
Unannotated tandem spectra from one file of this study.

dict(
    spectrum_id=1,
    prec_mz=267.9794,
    peaks=[(65.0385,100),(80.0494,77),(81.0573,26),(90.9160,29),(92.0495,50),(108.0444,79),(109.0523,100),(110.0600,29),(129.9857,31),(217.9794,100)]
)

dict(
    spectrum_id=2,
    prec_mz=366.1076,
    peaks=[(91.0543,61),(95.0159,37),(95.0492,52),(109.0448,61),(115.0543,37),(152.0621,51),(165.0699,100),(183.0605,47),(187.0584,100),(316.1076,100)]
)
